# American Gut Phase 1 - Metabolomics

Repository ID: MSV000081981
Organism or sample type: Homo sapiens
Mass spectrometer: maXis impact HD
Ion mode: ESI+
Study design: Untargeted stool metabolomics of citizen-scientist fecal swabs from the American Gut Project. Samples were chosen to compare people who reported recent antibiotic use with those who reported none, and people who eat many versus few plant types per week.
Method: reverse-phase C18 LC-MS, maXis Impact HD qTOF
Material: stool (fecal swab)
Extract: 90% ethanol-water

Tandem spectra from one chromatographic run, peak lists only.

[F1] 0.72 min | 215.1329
196.0408:72 186.1060:62 185.9267:41 171.0819:96 155.0719:47 142.0827:93 116.0699:1000 86.0949:88

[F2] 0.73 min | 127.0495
127.0516:1000 110.0207:95 84.9615:236 84.0443:68

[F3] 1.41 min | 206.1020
204.0977:56 189.0830:32 189.0529:28 188.0696:1000 176.9603:27 170.0599:33 161.0251:25 160.0755:39 159.0920:92 158.9739:26 146.0593:465 145.0847:40 144.0823:146 143.0764:27 141.9592:36 132.0766:83 130.0904:51 123.0919:45 118.0635:22 117.0703:31

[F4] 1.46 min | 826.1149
734.9447:72 681.0178:112 623.0289:174 622.0221:1000 601.6786:150 558.0145:93 541.0167:122 539.9945:72 476.0010:81 430.9447:81 428.8201:75 333.9411:69 304.9031:100 289.9387:65 209.0609:84 206.0963:131 205.0983:305 188.0721:190 187.7890:203 144.0799:65 127.0430:87 80.9478:65

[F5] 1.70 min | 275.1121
275.1088:1000 264.1899:58 259.1024:112 259.0027:56 233.0252:65 229.9977:112 176.1033:70 175.0601:37 158.9218:56 130.0760:49 96.0426:75 93.0694:61

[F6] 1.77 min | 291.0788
291.0778:295 289.0880:1000 275.0828:53 265.8880:25 258.1570:45 247.0396:27 242.2333:45 234.0754:26 233.0867:29 232.0614:30 230.0829:29 227.2001:41 221.0672:25 215.8802:26 180.1041:35 171.0959:33 155.0144:33 149.0680:40 147.0389:39 141.0160:26 133.0165:35 80.9523:34

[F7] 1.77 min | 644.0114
644.0101:1000 641.4729:120 641.1219:87 607.9930:73 601.9942:73 583.0791:113 568.0157:97 537.9257:63 532.9266:113 519.0478:90 504.9210:67 485.9481:93 465.9382:133 446.7939:70 440.9630:70 440.0958:120 409.8051:110 383.0574:83 380.9013:93 322.0676:80 308.0789:147 243.0561:110

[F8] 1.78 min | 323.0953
323.0992:77 321.1000:51 297.1162:35 295.0963:78 286.8752:35 278.1060:78 277.0971:1000 276.1039:37 260.9889:38 251.0798:173 245.0372:37 233.0639:75 207.0513:120 205.1128:44 190.0415:52 189.0426:114 187.0354:43 162.0762:41 158.9996:38 139.1117:40 135.0030:40 111.0466:35

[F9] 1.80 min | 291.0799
291.0778:258 289.0887:1000 281.9118:34 275.0932:32 273.0159:24 251.0789:38 247.0874:27 242.9980:22 232.0908:70 231.0861:51 222.0307:21 205.0146:33 195.0515:26 182.0463:33 178.9532:27 167.0351:34 145.0169:32

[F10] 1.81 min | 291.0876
289.1747:33 289.0889:1000 274.0801:39 249.8819:28 245.1224:27 231.0820:72 223.9289:29 222.0744:31 221.0745:42 213.0707:36 201.1179:28 195.0530:51 195.0299:33 191.0220:26 190.0488:34 177.0310:25 176.0459:33 163.0219:33 159.0780:29 159.0280:30 134.0240:47 95.0911:36

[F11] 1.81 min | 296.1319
287.1348:311 277.1133:214 277.0833:417 253.1307:175 250.0046:184 232.9200:204 209.0815:388 196.9390:262 183.1746:243 183.0895:233 174.0582:214 166.0902:291 164.0939:1000 151.0531:281 120.0818:194 103.0382:311 95.0399:204 86.0945:495

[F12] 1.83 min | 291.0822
291.0845:222 289.0896:1000 267.0558:20 265.0912:27 247.1104:24 243.1465:25 231.0852:66 227.1955:36 218.0516:26 151.0279:25 145.0175:28 135.0241:22 132.1020:27

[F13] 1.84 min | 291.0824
291.0828:277 289.0886:1000 289.0279:22 288.7252:22 272.0695:21 265.0984:79 251.0741:22 247.0779:22 245.0881:28 232.0840:23 231.0833:47 225.0603:24 221.0746:101 203.0601:47 190.9608:29 178.9990:22 173.1319:22 151.0282:21 136.0803:31 133.0158:22

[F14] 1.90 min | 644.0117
644.0145:1000 634.5972:84 628.2334:87 605.0801:81 588.5712:84 581.1268:77 532.9378:94 528.7083:107 527.6111:111 513.0519:104 494.0338:77 459.1474:128 423.0241:121 412.0691:87 393.9628:111 343.1181:74 329.0678:144 328.2260:144 289.0963:121 249.9258:81 211.0877:87 174.0571:77

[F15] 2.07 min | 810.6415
786.9198:65 747.6980:83 649.0840:71 635.0334:67 609.2364:205 608.2293:280 520.6514:63 423.1646:106 421.1396:144 418.9586:69 343.1151:73 218.0654:188 188.0919:1000 186.0747:104 182.8504:67 171.0829:157 170.0825:407 168.0695:117 154.0205:67 138.0540:242 128.0704:259 84.0448:121

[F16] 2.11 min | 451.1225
451.1204:1000 449.1501:125 369.6972:107 352.1837:80 335.1759:83 331.6860:125 331.1752:110 311.1272:89 302.1353:80 300.0662:76 285.1218:73 282.1103:104 257.9887:141 249.0319:101 233.1450:86 209.0812:92 207.0757:86 188.1177:104 179.1205:73 158.1226:73 147.1133:125 147.0452:92

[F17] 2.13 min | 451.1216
451.1216:1000 449.1440:120 440.0423:78 412.1804:155 380.1706:68 356.1642:87 328.1836:97 288.9244:146 272.9664:81 265.0961:68 260.1544:104 247.0839:84 231.9753:84 226.9753:91 217.1560:91 203.0534:81 182.0789:113 176.9962:91 156.0879:117 150.0309:97 147.1136:184 123.0799:97

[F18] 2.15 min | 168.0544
168.0552:1000 163.0184:21 162.0037:17 160.9932:32 155.0459:96 146.0397:28 144.9559:26 139.0512:149 133.0200:46 132.9822:35 132.0442:32 126.0436:220 125.9859:24 123.0896:14 116.9625:18 113.0323:37 102.9664:22 93.0333:36 84.9571:22

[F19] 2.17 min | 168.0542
168.0539:1000 164.0509:24 158.9984:18 155.0472:78 154.0402:25 151.0956:18 151.0296:29 149.0700:20 148.0569:168 140.0042:16 139.0542:121 133.0177:16 128.9472:24 126.0447:185 123.0839:21 114.9706:21 89.0571:23 84.9592:30

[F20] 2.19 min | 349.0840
349.0862:1000 347.1897:70 341.1703:57 335.3293:79 318.7442:57 293.0708:116 291.0734:172 287.0754:56 277.0232:53 273.7871:53 272.1175:50 239.0812:123 221.0706:134 205.0163:71 203.0564:71 199.0376:50 197.0538:78 177.0404:113 135.0787:65 133.0167:50 116.0098:47 115.0092:65

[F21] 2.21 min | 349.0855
349.0814:1000 347.1102:119 344.0585:91 334.0658:91 333.1663:99 331.1205:99 325.0509:125 307.1470:97 293.0839:105 291.0730:358 265.1083:85 252.0086:99 221.0688:165 216.9249:82 210.0563:97 207.0516:102 199.0877:82 195.0526:97 189.0527:97 188.0820:82 160.0636:116 133.0200:97

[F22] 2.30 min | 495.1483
495.1482:1000 493.1253:77 468.1570:47 449.0782:59 433.1111:54 375.1927:169 369.3573:45 358.7068:45 356.9003:56 338.1894:41 331.0778:45 330.2850:50 316.0929:48 305.1265:60 283.1115:39 267.1410:54 213.0823:42 195.0620:53 158.1144:42 153.0917:54 145.1028:48 142.9444:48

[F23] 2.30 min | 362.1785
362.1790:1000 344.1248:85 338.0993:101 333.0958:79 333.0621:108 307.1711:79 291.0839:76 286.8561:104 275.1052:108 257.0464:104 243.0864:101 215.1447:104 195.0547:79 183.1108:79 172.1090:76 171.0680:92 169.1046:101 167.0833:79 147.1247:76 139.0751:92 127.0524:89 116.0692:136

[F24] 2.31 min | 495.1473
495.1493:1000 493.1767:160 430.2223:69 404.1223:46 401.0400:45 396.1758:43 376.2055:103 375.1957:120 353.7166:45 345.0596:45 295.0685:49 291.1082:39 259.1416:40 239.0894:45 230.1138:46 224.0904:40 205.0895:45 184.0272:42 175.0129:45 174.0843:55 164.9193:45 133.0898:42

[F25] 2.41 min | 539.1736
539.1731:1000 537.2125:78 521.2120:62 497.8066:89 493.0881:91 449.0492:83 439.2444:74 436.1203:69 423.9535:74 419.2316:78 384.1965:60 377.1805:74 365.0574:76 362.1539:67 305.0407:69 288.8920:62 266.8747:58 239.0866:67 237.1395:105 199.1125:80 156.0625:71 87.0387:62

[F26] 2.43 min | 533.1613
531.2040:125 516.2770:52 498.1952:50 488.9536:49 453.2083:55 451.2134:134 450.7327:55 446.0877:47 439.1022:47 438.2429:101 437.2333:1000 417.2555:50 372.1090:45 341.1317:45 306.0929:40 275.0799:40 233.0694:116 217.0465:52 207.0491:59 196.0560:55 191.0798:43 173.0778:40

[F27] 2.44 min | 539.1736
539.1735:1000 537.3177:43 537.2453:44 519.2144:47 519.1276:39 505.9096:52 484.1858:60 467.2480:39 435.2207:39 419.2235:119 375.8229:43 370.0875:48 327.1421:36 299.0581:37 279.0006:39 237.0656:57 215.0662:37 215.0257:39 210.9245:39 165.0884:37 160.0787:40 127.0884:49

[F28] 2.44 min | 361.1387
361.1382:1000 359.1568:368 345.0107:217 344.2392:171 342.1803:520 321.0166:211 319.1359:230 306.0652:164 305.1546:480 304.0539:211 297.1451:171 285.1220:197 261.1146:197 237.0058:164 207.0580:164 206.0446:362 204.9977:184 187.0963:178 183.0883:243 129.1029:158 127.0372:217 105.0713:230

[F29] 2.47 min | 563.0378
545.1807:101 530.1434:122 454.9962:111 450.7640:108 450.2111:97 445.1615:122 415.1879:115 388.6654:111 380.9154:101 361.3681:111 344.1668:97 329.0543:97 323.0484:94 294.0183:312 293.0118:1000 291.1624:125 247.0642:101 214.1471:118 213.1245:108 148.9893:97 131.0873:101 129.9331:139

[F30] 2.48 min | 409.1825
409.1838:451 407.1881:1000 350.1883:31 349.1821:111

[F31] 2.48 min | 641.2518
373.2354:45 372.2319:188 371.2274:1000 327.2001:27 283.1707:22 271.0296:131 177.1132:117 157.0131:21 156.0119:161 133.0852:247 131.0699:20 90.0631:20 89.0598:202

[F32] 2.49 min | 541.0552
273.0322:134 272.0340:142 271.0322:1000 157.0138:39 156.0103:679 108.0430:27

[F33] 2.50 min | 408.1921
408.1913:1000 350.1859:105 349.1823:624

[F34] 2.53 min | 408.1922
408.1920:1000 350.1852:82 349.1820:611

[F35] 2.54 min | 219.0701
219.0697:1000 196.0630:38 190.0662:308 181.0598:122 177.0568:41 169.0546:135 168.0515:385 167.0683:64 166.0117:36 161.0659:420 159.0471:38 155.0477:90 148.0550:89 146.0429:143 139.0727:33 139.0495:138 137.0218:37 135.1237:50 126.0431:113 117.0386:45 113.0356:41 112.9958:38

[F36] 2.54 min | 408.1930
408.1924:1000 350.1830:65 349.1839:508

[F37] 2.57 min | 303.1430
303.1472:1000 301.1949:118 287.1257:131 285.1298:88 277.0501:91 276.8116:88 267.0982:141 257.1828:114 238.1010:101 226.1680:101 203.0697:118 181.0596:105 161.0560:85 160.0919:212 159.0925:438 136.0727:157 132.0796:274 130.0861:108 130.0567:88 104.9635:105 94.0622:85 90.0894:98

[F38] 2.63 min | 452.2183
452.2184:1000 394.2120:126 393.2098:684

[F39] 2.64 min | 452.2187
452.2184:1000 394.2120:113 393.2097:624

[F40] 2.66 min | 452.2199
452.2187:1000 395.2120:25 394.2105:57 393.2097:689

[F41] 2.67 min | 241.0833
241.0845:1000 218.0791:68 212.0806:180 207.0515:49 203.0753:123 190.9642:48 190.0681:102 183.0783:90 181.0538:65 179.1093:64 174.0738:90 168.0534:486 163.0284:52 161.0897:48 161.0642:145 160.9880:58 159.0508:132 148.0561:157 146.0404:194 139.0544:104 133.0208:89 99.0479:46

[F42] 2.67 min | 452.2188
452.2200:1000 450.2379:37 449.2338:44 395.2202:64 394.2133:99 393.2103:618 272.0303:31 209.0426:28

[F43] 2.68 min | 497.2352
497.2365:1000 495.2398:55 494.2608:35 486.6599:17 479.2360:16 407.6917:16 366.7299:22 319.2899:16 319.0845:16 306.0448:17 304.1535:16 289.0503:18 248.0243:16 247.0114:18 164.0457:19 143.0375:21 141.0561:17 122.8693:17 110.0746:20 108.0515:18 95.0926:19 93.0699:36

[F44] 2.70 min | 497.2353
497.2357:1000 495.2438:231 495.1366:11 494.2577:14 438.2380:14 437.2435:26 423.2289:9 363.1049:12 362.0952:9 305.7570:12 266.0869:9 265.1142:9 259.0663:11 239.1124:12 221.0514:10 219.1387:10 219.0934:11 207.0528:9 138.0555:10 129.0405:12 117.0434:9 87.0426:9

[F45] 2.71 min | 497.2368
497.2406:122 495.2413:1000 438.2399:29 437.2346:122

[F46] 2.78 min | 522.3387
522.3391:51 520.3328:908 505.3117:48 504.3090:219 503.3059:1000 459.2794:33 415.2538:20 353.2169:22 309.1912:29 283.1749:20 265.1646:30 221.1367:65 177.1115:203 134.0899:30 133.0857:464 131.0701:29 90.0621:26 89.0595:454 87.0434:29

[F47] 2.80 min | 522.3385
522.3373:48 520.3331:938 505.3107:49 504.3095:221 503.3062:1000 459.2784:25 415.2538:23 309.1910:25 265.1645:33 221.1373:64 178.1161:22 177.1121:203 134.0892:22 133.0854:460 90.0634:21 89.0596:457 87.0439:31

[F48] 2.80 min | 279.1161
279.1193:1000 277.0989:154 269.0971:154 257.1016:183 227.1087:232 226.0967:131 205.0916:415 205.0170:451 204.0865:219 203.0789:147 183.0774:235 177.0420:121 161.0668:575 160.0466:274 159.0482:170 149.0365:121 147.0359:693 146.9978:118 121.0781:140 120.0818:209 98.9866:147 86.0952:203

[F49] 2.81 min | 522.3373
522.3369:47 520.3322:921 505.3108:47 504.3091:223 503.3062:1000 459.2808:26 415.2522:28 353.2155:23 309.1904:28 265.1625:39 221.1371:76 177.1116:202 133.0854:504 90.0621:22 89.0594:423 87.0443:48

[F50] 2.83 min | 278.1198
278.1203:1000 249.1172:94 240.1076:47 235.0911:46 233.0666:56 227.1088:114 225.0954:102 207.0524:66 205.0897:234 203.0767:48 183.0743:131 181.0662:83 181.0347:49 174.0678:55 168.0523:83 163.9846:51 162.0617:47 161.0606:102 160.0489:47 155.0471:116 146.0399:78 139.0524:90

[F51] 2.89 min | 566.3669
566.3641:55 564.3583:1000 549.3361:34 548.3342:161 547.3313:635 309.1903:20 265.1629:22 221.1382:45 177.1118:130 134.0893:21 133.0856:339 131.0690:23 90.0624:26 89.0596:363 87.0435:29

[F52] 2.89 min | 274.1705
269.0310:101 268.0370:96 257.1699:110 245.1148:119 242.0142:124 221.1385:110 199.1342:349 177.1101:220 164.1049:170 163.1461:138 157.0715:92 148.9686:106 146.0937:128 142.0620:142 133.0836:848 124.0812:147 120.0772:170 102.0672:321 89.0582:1000 81.0718:151 80.0529:316

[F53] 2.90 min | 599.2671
599.2665:1000 597.2782:431 572.1505:26 564.3135:26 539.2673:80 502.3569:34 481.2602:43 440.6556:30 387.1822:35 353.2596:33 329.9670:29 301.1589:40 293.1460:39 290.0688:35 277.0983:40 265.0976:42 239.1477:32 235.0156:28 225.1273:36 207.0618:32 185.1214:30 151.0345:26

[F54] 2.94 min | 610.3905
610.3897:55 608.3849:1000 593.3649:31 592.3611:120 591.3581:468 265.1638:24 221.1391:35 177.1115:147 134.0890:26 133.0852:335 89.0596:328 87.0436:33

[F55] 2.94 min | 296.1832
283.1737:30 221.1416:105 199.1273:84 177.1131:247 168.1077:40 163.0075:32 155.0989:299 146.0963:45 142.0898:50 134.0861:36 133.0852:1000 131.0725:79 125.0839:27 124.0803:209 117.0674:36 108.0630:25 102.0670:186 90.1015:37 90.0608:58 89.0596:942 87.0461:63 80.0543:136

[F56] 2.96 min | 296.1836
283.1754:54 279.1235:37 221.1343:63 219.1214:43 178.1155:65 177.1108:273 175.0987:34 167.1154:35 167.0417:32 164.1068:45 155.0989:232 146.0938:158 134.0871:86 133.0857:1000 124.0801:155 120.0784:58 111.0715:36 102.0673:246 90.0649:65 89.0596:948 87.0480:40 80.0537:122

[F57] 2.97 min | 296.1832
284.1845:35 279.1183:44 251.1312:36 239.1538:58 221.1412:182 203.1719:35 178.1127:35 177.1125:501 155.0965:173 146.0949:104 143.0600:48 134.0886:87 133.0847:938 133.0618:48 131.0686:73 124.0820:140 107.0865:49 102.0684:231 91.0627:45 89.0601:1000 87.0450:70 80.0533:195

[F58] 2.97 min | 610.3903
610.3906:63 608.3860:1000 593.3652:31 592.3629:108 591.3588:449 265.1641:25 221.1392:34 177.1115:100 133.0856:291 89.0595:276

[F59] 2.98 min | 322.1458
322.1447:1000 291.8219:77 277.1044:78 265.0677:92 251.0814:179 249.1299:136 247.1040:67 235.0880:74 233.0707:151 227.1042:174 190.0723:69 181.0667:143 181.0367:83 177.0411:72 173.0782:67 168.0549:183 159.0396:69 155.0461:125 147.0371:102 146.0381:89 136.0754:121 89.0575:74

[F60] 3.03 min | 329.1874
329.1874:108 306.1291:46 295.0953:40 283.1747:58 251.0810:57 232.1299:42 221.1354:95 203.0757:82 188.1031:255 181.0616:177 178.1149:47 177.1122:211 173.0796:68 168.0512:72 166.0886:510 146.0407:77 144.0771:485 134.0912:60 133.0853:741 122.0562:48 103.0399:45 89.0597:1000

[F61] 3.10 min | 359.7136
351.1997:409 337.6729:122 337.1710:299 329.1855:76 277.0926:91 262.1246:70 254.1441:143 251.0818:96 240.1109:106 232.1290:73 221.1348:129 210.1162:254 207.0530:107 196.0884:73 195.1220:61 188.1039:391 177.1111:348 166.0894:582 163.0282:89 144.0765:706 133.0853:675 89.0594:1000

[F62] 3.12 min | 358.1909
351.1986:490 340.7127:139 340.2184:89 337.1655:123 240.1122:85 235.1029:97 232.1330:174 221.1435:186 210.1171:132 207.0532:91 199.1254:120 189.0467:89 188.1029:280 177.1131:382 173.0806:251 166.0904:400 155.1010:100 151.0656:142 144.0739:226 133.0855:923 103.0374:191 89.0592:1000

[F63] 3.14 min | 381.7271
373.7145:108 373.2130:384 362.7239:70 362.2293:64 359.1833:100 321.1202:84 254.1427:130 252.0814:57 251.0749:86 240.1104:95 232.1310:212 221.1410:143 210.1178:358 207.0524:78 199.1240:78 188.1033:487 177.1096:280 166.0901:503 144.0753:365 133.0845:750 102.0663:76 89.0594:1000
